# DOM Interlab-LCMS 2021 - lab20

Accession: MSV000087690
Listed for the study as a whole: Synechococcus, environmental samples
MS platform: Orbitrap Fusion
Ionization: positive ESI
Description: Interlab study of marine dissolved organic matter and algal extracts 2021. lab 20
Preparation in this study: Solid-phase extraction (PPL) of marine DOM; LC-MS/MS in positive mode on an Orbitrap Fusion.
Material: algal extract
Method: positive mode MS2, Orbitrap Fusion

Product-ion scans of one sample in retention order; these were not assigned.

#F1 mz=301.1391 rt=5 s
Product m/z|relative abundance
301.1385|100.0
266.9189|10.4
257.0443|12.3
254.8856|15.8
242.0250|9.1
236.8755|20.0
208.8812|9.8
158.8092|4.6
156.9931|11.8
148.0470|15.6
148.0416|14.7
148.0364|32.0
148.0304|13.9
148.0256|15.5
140.9986|4.0

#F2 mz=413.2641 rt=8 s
Product m/z|relative abundance
413.2629|100.0
410.9849|3.9
407.3804|4.4
404.8247|3.7
398.3826|3.8
377.9395|4.0
372.3135|3.6
368.8003|4.3
352.1553|3.9
333.7191|2.5
301.1395|18.7
289.9081|3.4
279.1985|3.9
236.9767|3.2
153.1103|2.1
127.9531|2.8

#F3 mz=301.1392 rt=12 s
Product m/z|relative abundance
301.1384|100.0
297.3233|7.4
257.0451|15.0
254.8866|8.6
244.9201|11.4
236.9183|11.1
236.8757|17.4
226.8917|16.2
208.8808|9.3
156.9932|10.9
148.0573|7.1
148.0521|8.3
148.0468|11.6
148.0416|11.7
148.0362|26.8
148.0302|12.5
148.0253|12.9
148.0196|10.6

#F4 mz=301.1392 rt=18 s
Product m/z|relative abundance
301.1384|100.0
298.7409|8.6
255.1721|8.7
254.8860|17.3
252.2047|9.5
244.9216|11.5
236.8748|17.6
226.8907|20.9
208.8812|11.4
202.9993|8.7
175.0039|9.1
148.0515|12.3
148.0460|18.2
148.0406|13.5
148.0351|32.4
148.0295|12.7
148.0244|15.2
148.0191|9.6

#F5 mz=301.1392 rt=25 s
Product m/z|relative abundance
301.1386|100.0
293.1017|7.5
254.8859|16.7
244.9208|11.8
236.9178|10.2
236.8758|20.0
226.8919|15.8
222.1260|7.0
218.9930|7.3
203.0214|7.1
156.9937|8.1
148.0545|7.8
148.0491|10.5
148.0438|11.3
148.0388|12.6
148.0327|18.4
148.0277|13.3
148.0221|9.0

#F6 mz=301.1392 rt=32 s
Product m/z|relative abundance
301.1384|100.0
277.9184|10.6
266.9180|11.8
257.0444|17.2
254.9288|10.7
254.8852|23.8
250.9308|11.3
236.9191|37.0
236.8753|15.1
232.9208|38.4
218.9081|11.9
208.8808|13.5
148.0482|13.9
148.0428|15.7
148.0378|25.9
148.0315|17.7
148.0265|17.7
148.0211|10.6

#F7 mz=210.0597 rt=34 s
Product m/z|relative abundance
210.0594|30.1
205.0537|100.0
187.0433|91.4
186.9630|43.4
184.0804|6.4
176.9790|32.3
166.0701|16.1
161.0641|21.3
146.0285|12.4
145.9996|11.3
145.9912|20.2
143.0539|34.2
141.0379|16.8
132.9014|5.9
127.9810|12.3
122.9842|10.9
122.9761|10.3

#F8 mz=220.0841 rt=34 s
Product m/z|relative abundance
204.1448|4.5
201.9913|3.8
196.9305|6.2
184.8218|3.8
179.1607|8.6
178.9758|4.4
176.1143|11.3
171.0331|3.8
161.0909|22.3
153.9075|2.0
150.9803|5.2
148.0171|79.3
146.0676|100.0
138.1013|4.4
133.0361|49.3
130.0069|85.7
123.0426|1.7
120.0224|15.0

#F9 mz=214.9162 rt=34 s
Product m/z|relative abundance
183.9943|8.1
173.9958|14.1
148.0531|20.5
148.0475|22.7
148.0414|23.0
148.0356|65.8
148.0293|25.7
148.0237|28.3
148.0175|23.5
148.0122|13.8
144.9634|6.5
133.1000|15.3
132.9014|21.1
130.0502|7.5
120.0225|100.0

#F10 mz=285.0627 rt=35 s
Product m/z|relative abundance
285.0624|13.6
281.2625|13.0
269.2028|10.7
257.0674|14.1
236.2400|9.7
220.9045|17.7
217.0792|13.8
216.9201|18.3
203.0206|29.0
185.0106|24.5
149.0167|12.3
148.9337|100.0

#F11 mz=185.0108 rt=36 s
Product m/z|relative abundance
167.0112|10.5
162.0059|7.0
161.9683|12.9
148.0502|4.7
148.0436|7.0
148.0375|11.7
148.0305|7.7
148.0245|7.2
148.0180|3.1
143.9955|100.0
143.9577|4.1
140.9943|7.5
139.9867|11.7
138.9904|15.5
125.9851|78.3
125.0584|4.0
121.0638|2.8
120.9798|97.0

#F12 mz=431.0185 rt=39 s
Product m/z|relative abundance
412.9784|29.8
394.9671|99.3
371.9776|10.1
363.0305|100.0
334.9467|15.8
304.9372|8.3
292.9365|15.1
277.0868|12.8
269.0377|22.4
260.9102|9.9
210.9487|8.0
208.9516|12.5
157.0456|9.0
148.0441|11.8
148.0374|19.5
148.0303|16.0
148.0240|10.7
137.0447|19.6

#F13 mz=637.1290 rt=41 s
Product m/z|relative abundance
564.1217|2.1
498.4554|2.2
472.0788|2.3
438.7733|2.3
417.0146|2.2
363.0303|8.0
357.0137|2.8
338.0308|2.1
319.0976|2.8
319.0666|100.0
283.0456|7.2
277.0863|4.4
265.0599|2.3
265.0352|52.2
227.0199|6.8
209.0094|30.7
190.9991|80.1
127.0379|22.6

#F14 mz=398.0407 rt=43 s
Product m/z|relative abundance
398.0394|11.3
375.0236|60.4
357.0132|100.0
305.9930|2.3
300.9874|12.7
296.9926|8.1
282.9769|44.5
264.9665|11.7
246.9558|2.0
217.0363|3.2
201.0053|3.7
191.0209|2.6
187.0261|1.9
182.9948|4.6
149.0108|2.1
144.9795|2.6
143.0003|2.4
131.0005|1.8

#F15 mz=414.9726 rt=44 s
Product m/z|relative abundance
414.9716|45.6
397.0066|4.3
386.9938|2.1
378.9951|100.0
375.0237|10.4
373.9856|5.5
357.0132|15.3
322.9247|2.5
318.9746|3.6
300.9875|2.3
296.9922|2.3
286.9481|3.0
282.9770|8.7
258.9533|2.2
246.9546|2.2
244.9380|9.2
202.9279|6.8
184.9173|2.9

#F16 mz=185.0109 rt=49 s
Product m/z|relative abundance
167.0112|9.0
162.0058|10.9
161.9680|22.4
148.0455|3.9
148.0401|3.7
148.0340|7.4
148.0286|3.3
143.9955|100.0
143.9575|5.7
140.9946|14.8
139.9867|20.1
138.9902|15.7
135.9890|3.6
134.9954|3.3
130.9860|3.2
125.9852|69.0
125.0584|3.5
120.9798|82.9

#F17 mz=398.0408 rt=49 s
Product m/z|relative abundance
398.0385|6.0
375.0236|64.5
357.0406|1.6
357.0132|100.0
305.9921|2.0
300.9872|12.6
296.9924|7.5
282.9769|45.8
264.9665|12.5
246.9561|2.5
241.9614|2.2
240.9663|2.3
217.0363|3.1
201.0051|1.8
191.0209|1.9
182.9949|3.4
144.9794|2.6
143.0004|1.8

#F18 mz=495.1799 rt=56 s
Product m/z|relative abundance
457.0353|38.6
390.0737|42.1
332.1747|34.8
332.0716|37.8
293.3237|37.7
274.0898|86.7
256.0793|50.9
255.0758|38.0
232.7375|32.3
226.2344|35.1
214.0695|45.4
196.9273|38.0
168.0639|82.0
138.0534|41.7
126.0536|100.0

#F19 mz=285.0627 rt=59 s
Product m/z|relative abundance
285.0616|43.0
261.8923|11.8
257.0674|41.5
246.9096|8.5
243.9196|10.4
239.0575|8.8
238.9141|12.3
233.8980|12.6
226.0363|10.9
221.0314|20.8
220.9041|55.2
210.9196|13.2
203.0209|100.0
202.8937|8.9
192.9093|16.9
185.0104|52.3
159.0314|22.5
141.0210|18.2

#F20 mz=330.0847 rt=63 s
Product m/z|relative abundance
330.0840|20.9
323.6810|1.7
289.0562|3.8
265.9009|6.5
255.0423|1.6
247.8903|2.7
237.9061|15.0
233.8655|1.2
219.8955|1.7
207.0138|1.8
185.0276|1.6
175.9065|2.0
136.0606|100.0

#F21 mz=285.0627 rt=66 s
Product m/z|relative abundance
285.0618|66.2
257.0675|51.4
243.9757|11.2
243.9195|12.9
238.9144|13.3
238.8750|8.6
233.8976|18.4
226.0372|12.4
221.0311|30.7
220.9039|54.9
210.9198|10.1
203.0208|100.0
202.8932|8.4
192.9094|20.2
185.0103|67.7
174.8984|9.8
159.0313|24.9
141.0209|29.1

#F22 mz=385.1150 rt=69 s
Product m/z|relative abundance
385.1137|73.5
380.1753|4.7
375.7221|5.2
361.0132|5.1
360.3413|4.3
314.1648|4.1
221.0316|28.9
220.8070|3.8
205.1770|5.0
203.0209|100.0
185.0103|31.8
159.0317|4.8
149.9284|2.8
149.9152|2.5

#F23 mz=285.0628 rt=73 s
Product m/z|relative abundance
285.0617|50.3
280.0828|7.8
261.8916|7.5
257.0673|46.6
246.9102|10.7
243.9197|12.1
238.9145|14.0
238.8767|8.1
233.8972|19.5
221.0307|27.6
220.9041|49.7
210.9198|7.6
203.0209|100.0
202.8936|9.2
192.9092|13.8
185.0105|60.4
159.0313|19.7
141.0211|16.3

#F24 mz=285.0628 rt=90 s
Product m/z|relative abundance
285.0622|61.1
282.2807|9.2
261.1775|8.7
257.0672|31.7
246.9098|11.8
238.9149|10.5
238.8761|12.3
233.8975|16.2
221.0315|23.6
220.9043|63.5
217.9218|9.9
207.0998|10.0
203.0209|100.0
202.8940|11.1
192.9092|21.5
185.0103|78.2
159.0312|29.6
141.0209|24.7

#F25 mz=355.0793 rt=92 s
Product m/z|relative abundance
350.0731|40.3
338.2348|9.9
332.0624|100.0
314.0522|20.2
308.8976|50.9
303.1349|10.2
285.0071|12.5
260.0422|64.0
251.1440|10.2
248.8223|10.7
247.3050|10.2
242.0314|33.1
231.9385|10.1
201.2306|9.8
200.0207|19.4
194.1008|9.1
193.9330|10.7
138.9392|10.7

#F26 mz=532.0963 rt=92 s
Product m/z|relative abundance
532.0948|100.0
488.2385|16.6
430.0634|36.1
426.0682|7.0
389.0371|74.2
365.0374|8.8
347.0270|27.2
324.0376|28.4
317.0176|10.1
303.0379|13.6
302.0298|9.5
283.0101|8.2
276.0140|7.5
275.0066|22.1
256.9964|16.7
241.0013|13.6
218.9806|10.0
217.0017|7.8

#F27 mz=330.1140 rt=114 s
Product m/z|relative abundance
330.1130|100.0
266.0112|2.9
265.9017|11.9
255.9165|4.2
247.8911|4.7
237.9061|28.3
226.0666|19.1
219.8955|4.6
218.0651|12.9
175.9061|5.9
157.8960|2.9
148.0520|3.0
148.0465|3.2
148.0410|4.2
148.0349|9.4
148.0291|3.5
148.0235|3.4
148.0177|3.1

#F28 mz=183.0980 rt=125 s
Product m/z|relative abundance
183.0976|43.3
169.0957|1.9
165.1372|1.6
165.1091|1.7
165.0893|4.0
159.9678|34.9
155.1051|1.5
154.9889|54.4
141.9821|9.0
141.9574|54.8
138.9938|1.9
137.0946|2.3
137.0585|1.9
136.9521|6.8
131.9731|100.0
127.9780|1.9
125.0587|3.2
123.0793|5.3

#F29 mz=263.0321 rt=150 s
Product m/z|relative abundance
263.0317|20.4
258.0261|55.3
248.0419|3.7
245.1634|3.5
245.1269|6.8
244.0283|2.9
240.0156|100.0
234.9086|3.4
232.0470|8.0
231.1095|3.3
230.0317|40.9
222.1468|4.5
222.0054|7.7
214.0365|8.6
212.0212|27.8
196.0258|6.5
194.0105|5.4
190.9786|3.4

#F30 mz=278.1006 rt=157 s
Product m/z|relative abundance
278.1000|12.1
260.1624|3.7
254.9475|3.0
236.9365|35.3
232.0946|17.5
231.9309|20.7
213.9207|100.0
203.9364|9.5
195.9102|2.8
192.9469|5.9
186.0893|3.1
185.9261|6.3
169.9312|49.4
148.0462|3.8
148.0405|3.9
148.0337|7.1
148.0278|3.8
120.0795|3.5

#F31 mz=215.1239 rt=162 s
Product m/z|relative abundance
215.1235|100.0
213.2391|0.6
198.0481|0.7
197.1157|0.9
197.0687|0.7
187.0932|2.3
174.7980|0.5
169.0746|27.8
157.9401|0.5
149.9388|1.1
142.0640|1.0
137.0946|0.8
137.0583|0.9
133.0999|0.8
132.9015|1.0

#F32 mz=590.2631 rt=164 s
Product m/z|relative abundance
559.2636|4.1
489.4239|4.3
445.9286|4.0
434.1774|4.3
396.4569|4.0
322.9340|4.0
285.3506|4.1
249.1313|10.3
231.1206|100.0
213.1101|37.2
175.0944|5.8
148.0565|3.9
148.0509|7.4
148.0447|10.5
148.0388|12.8
148.0319|14.8
148.0261|9.0
148.0196|7.1

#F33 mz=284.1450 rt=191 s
Product m/z|relative abundance
284.1448|100.0
266.1847|11.5
266.1440|4.1
248.1732|5.3
243.0105|5.2
242.0517|6.5
238.1414|4.6
215.0567|5.8
206.1520|5.2
203.1648|13.3
148.0759|4.5
148.0529|7.1
148.0469|10.7
148.0406|11.6
148.0340|20.0
148.0277|10.8
148.0217|9.3
148.0161|4.8

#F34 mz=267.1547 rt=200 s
Product m/z|relative abundance
267.1543|100.0
244.0835|11.8
244.0468|2.5
243.9202|2.3
226.0730|5.0
226.0367|18.5
221.0313|19.7
220.9041|10.1
208.0262|5.6
203.0209|79.6
202.8936|2.0
196.0931|2.0
192.9092|4.4
185.0105|39.6
182.0472|2.1
166.9999|4.7
159.0314|12.5
141.0211|11.3

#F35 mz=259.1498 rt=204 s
Product m/z|relative abundance
259.1493|100.0
235.9652|2.8
225.8844|1.2
223.1423|0.6
217.9547|12.5
212.9493|10.3
207.9706|1.3
207.8738|0.6
202.9651|0.9
194.9389|12.7
189.9602|1.7
188.1295|0.5
184.9546|5.2
166.9443|6.4

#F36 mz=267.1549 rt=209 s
Product m/z|relative abundance
267.1543|100.0
249.1659|2.4
243.9202|2.5
238.9144|1.9
226.0367|24.3
221.0313|22.3
220.9040|12.0
210.9201|3.1
208.0264|7.1
203.0209|90.6
202.8941|2.9
192.9093|5.6
185.0105|42.9
182.0473|2.3
166.9999|5.5
159.0315|15.1
141.0211|12.8
125.0587|4.3

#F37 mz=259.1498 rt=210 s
Product m/z|relative abundance
259.1495|100.0
242.1730|2.0
235.9653|11.0
230.9858|1.4
227.1161|12.4
225.8844|6.3
217.9547|55.6
212.9493|44.2
207.9704|5.6
207.8738|4.7
202.9652|4.1
194.9389|60.2
189.9599|5.7
186.9338|2.1
184.9547|26.4
184.0977|1.3
182.1520|1.9
166.9442|33.0

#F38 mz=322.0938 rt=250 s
Product m/z|relative abundance
322.0939|20.9
304.1881|100.0
299.0775|51.5
286.1774|13.8
281.0671|33.5
276.1932|11.0
271.0831|8.0
263.0562|5.9
258.1829|9.3
253.0726|10.9
227.0937|4.9
222.1109|5.4
209.0833|7.7
148.0465|6.2
148.0400|7.7
148.0328|10.2
148.0262|6.3
135.0666|5.9

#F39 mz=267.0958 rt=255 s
Product m/z|relative abundance
249.1579|3.6
249.1454|5.1
244.0468|3.8
243.9202|5.0
226.0366|32.8
221.0314|24.6
220.9039|15.8
210.9198|4.3
209.1156|6.7
208.0265|10.7
203.0208|100.0
192.9095|6.2
185.0104|48.5
166.9999|4.4
165.0644|73.3
159.0315|15.2
141.0211|16.9
123.0543|5.5

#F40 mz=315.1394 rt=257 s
Product m/z|relative abundance
315.1389|73.0
274.0113|100.0
268.9959|12.1
250.9859|18.2
225.0430|31.0
206.9957|17.0
202.0270|65.5
188.9855|34.0
185.9956|18.1
184.0164|43.1
173.9958|21.7
167.9853|12.7
159.9802|13.4
148.0465|14.2
148.0406|15.1
148.0339|25.7
148.0277|14.7
144.0428|11.5

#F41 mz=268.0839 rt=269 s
Product m/z|relative abundance
268.0833|33.3
263.0780|22.9
250.0728|18.7
245.0675|100.0
227.0571|81.6
210.1190|2.8
209.0467|16.9
208.1315|3.3
204.0243|4.2
203.0209|2.8
194.1138|3.7
194.0471|3.0
189.0419|7.4
183.0314|3.3
176.0298|2.9
175.0263|3.4
171.0314|18.8
153.0208|4.0

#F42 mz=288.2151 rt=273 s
Product m/z|relative abundance
270.1835|53.9
268.0712|27.0
247.9995|24.5
244.2987|26.9
225.1470|69.8
216.1017|26.2
213.0883|29.9
203.9026|26.7
196.0804|27.9
189.1252|26.2
148.0571|27.7
148.0511|45.4
148.0450|70.2
148.0389|100.0
148.0318|92.6
148.0260|59.1
148.0192|44.7
148.0134|29.6

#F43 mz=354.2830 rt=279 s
Product m/z|relative abundance
337.2570|8.4
336.2516|14.7
336.2139|76.7
322.1985|60.2
318.2035|22.0
309.2245|99.0
308.8980|9.5
304.1875|39.2
286.1788|8.6
276.1940|20.3
262.1751|8.5
260.1992|11.2
251.1846|8.4
229.0729|14.8
204.1335|8.3
200.0481|10.4
193.1418|12.6
175.1313|100.0

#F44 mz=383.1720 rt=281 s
Product m/z|relative abundance
383.1710|91.8
365.1603|5.4
297.1170|1.3
293.1148|1.1
270.0992|3.0
252.0884|25.8
247.0830|29.6
229.0726|100.0
211.0622|15.9

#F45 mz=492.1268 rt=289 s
Product m/z|relative abundance
492.1265|6.4
487.7505|1.1
478.8637|1.0
406.7359|1.1
402.8982|1.1
396.0309|1.0
331.0808|6.3
330.0733|55.2
325.3604|1.0
318.0734|20.8
315.0736|27.4
298.0710|33.4
292.0580|15.6
275.0553|100.0
274.0474|40.9
261.0398|3.8
257.0445|8.9
233.1664|1.2

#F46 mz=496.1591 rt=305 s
Product m/z|relative abundance
461.1210|2.5
412.7262|1.0
253.1178|35.6
235.1074|100.0
190.9992|1.9
179.0818|2.9
161.0714|28.9
125.0951|1.5

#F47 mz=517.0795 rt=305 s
Product m/z|relative abundance
517.0782|45.4
508.1816|2.7
481.1013|100.0
459.3271|2.8
353.0526|2.8
330.7792|2.8
305.9932|3.6
300.9877|3.2
282.9774|16.1
264.9664|8.8
255.0879|6.3
148.0640|2.8
148.0523|3.7
148.0463|4.9
148.0402|6.3
148.0332|9.9
148.0271|5.5
148.0207|4.4

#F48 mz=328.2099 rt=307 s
Product m/z|relative abundance
290.0997|100.0
282.2390|40.6
282.0977|32.0
268.2246|68.8
266.8689|36.4
265.1409|41.5
263.9034|38.5
250.1415|83.7
245.8781|42.0
242.8143|36.6
212.1999|37.7
211.1307|42.6
190.0484|36.4
183.0996|58.6
171.0482|35.1
158.1160|64.5
142.1213|66.5
140.1054|58.0

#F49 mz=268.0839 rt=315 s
Product m/z|relative abundance
268.0833|52.0
263.0778|23.4
245.0675|100.0
240.1360|3.9
236.0573|13.3
231.0520|19.8
227.0571|16.7
222.1259|5.5
213.0416|48.5
212.1166|9.1
207.1019|3.4
204.0247|5.4
203.0208|7.3
195.0312|12.0
185.0103|3.9
175.0262|5.5
157.0157|3.9
153.0210|3.4

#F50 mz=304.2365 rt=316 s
Product m/z|relative abundance
304.2367|100.0
286.2137|4.1
286.1787|2.3
280.8657|1.5
269.1734|1.6
249.9077|1.7
247.1659|1.1
233.1513|1.2
231.8980|1.0
226.8918|7.3
222.0787|1.2
217.0727|1.5
208.8812|6.5
205.1682|8.6
199.0628|1.7
183.1001|1.1
182.1160|15.3
180.8868|2.0

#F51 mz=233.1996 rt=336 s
Product m/z|relative abundance
233.1991|100.0
217.9548|46.4
212.9494|48.3
209.9624|2.6
207.9700|6.9
202.9648|7.2
194.9389|86.9
192.1731|6.0
191.1047|1.9
189.9600|11.3
186.9339|3.8
184.9547|40.6
176.9288|1.8
168.9236|2.5
166.9443|50.1
149.1061|9.7
148.9339|1.8
145.0998|2.7

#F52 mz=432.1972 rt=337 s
Product m/z|relative abundance
432.1971|3.7
415.2517|1.4
406.8941|1.1
405.4039|1.2
329.9798|1.2
323.1230|3.0
320.9621|1.2
300.0224|1.4
253.1179|31.3
235.1075|100.0
225.1104|1.2
211.8289|1.2
179.0817|3.4
161.0714|34.2
146.0799|2.3
143.0611|1.6
136.0605|1.5
125.0949|1.8

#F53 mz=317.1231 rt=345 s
Product m/z|relative abundance
279.2042|57.5
271.9144|26.6
271.1262|22.6
268.0831|52.0
263.0778|29.9
257.1262|69.3
250.0729|18.1
248.8981|61.3
245.1362|24.8
245.0674|100.0
232.0756|39.7
229.0729|16.6
227.0572|54.8
180.1003|18.6
148.0449|21.6
148.0387|29.2
148.0318|27.2
148.0257|18.5

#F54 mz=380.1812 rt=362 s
Product m/z|relative abundance
362.1593|57.8
356.0194|57.8
338.8993|72.2
324.1458|49.0
318.9401|56.2
316.1120|100.0
315.8828|90.2
309.3731|60.8
297.8740|57.8
297.0381|53.2
291.7549|65.3
257.0932|55.2
238.8883|53.7
179.1048|56.4
121.0998|33.3

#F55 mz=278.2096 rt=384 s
Product m/z|relative abundance
278.2090|100.0
260.1986|1.2
255.0883|0.9
254.9464|1.8
246.1836|0.7
246.1470|0.7
236.9366|14.8
231.9314|3.1
218.1886|0.7
213.9208|17.5
203.9362|2.3
195.9103|0.7
192.9475|3.7
192.1729|0.7
185.9260|1.4
169.9313|11.1
151.9208|0.7
150.0534|0.8

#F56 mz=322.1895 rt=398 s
Product m/z|relative abundance
322.1882|100.0
304.2244|30.2
304.1873|4.6
299.0586|1.3
290.2090|24.8
286.1766|1.9
281.1321|1.6
276.1927|1.6
276.1564|1.5
272.1989|5.8
266.0441|3.1
262.2135|3.1
257.8694|1.7
243.0287|1.5
225.0180|4.0
195.0898|18.1
135.0663|3.8
133.1002|1.5

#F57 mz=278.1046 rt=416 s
Product m/z|relative abundance
278.1037|8.6
273.0984|5.2
260.1627|5.5
255.0875|12.3
254.9467|10.7
236.9364|76.4
231.9310|13.6
218.1149|2.7
213.9207|100.0
208.9421|2.6
203.9366|11.0
192.9471|19.3
190.9148|3.2
186.9342|2.6
185.9261|7.4
169.9314|55.6
163.1104|2.7
137.9861|3.1

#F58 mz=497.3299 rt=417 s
Product m/z|relative abundance
479.2551|2.0
456.2464|15.7
452.3927|2.0
441.0862|2.0
415.2137|1.9
411.9279|1.9
310.0592|1.7
303.1313|9.0
297.2413|1.9
285.1201|2.2
257.1261|4.2
251.1817|2.5
247.1519|2.7
242.7648|1.9
200.0664|1.9
189.1104|7.5
131.0691|100.0
129.0533|2.1

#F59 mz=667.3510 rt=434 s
Product m/z|relative abundance
429.0854|2.1
388.2321|1.1
359.0258|4.5
355.0675|1.4
343.2451|2.9
325.2345|100.0
251.1983|20.0
233.1879|5.6
223.2037|1.7
215.1773|3.7
205.1933|2.6
159.1154|1.1
155.1050|1.8
153.1258|1.1
141.0898|7.9
135.1154|2.2
125.0947|1.9
121.0999|1.3

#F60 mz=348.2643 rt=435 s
Product m/z|relative abundance
348.2646|20.4
330.2422|4.0
330.2038|4.2
307.1491|5.0
301.2599|3.6
278.8943|5.9
262.1909|99.8
256.8797|3.8
255.8788|7.4
248.1752|100.0
230.1648|6.2
226.2146|36.6
225.7431|3.7
212.1991|33.7
208.2043|11.4
194.1884|5.4
173.1148|4.1
121.0997|4.0
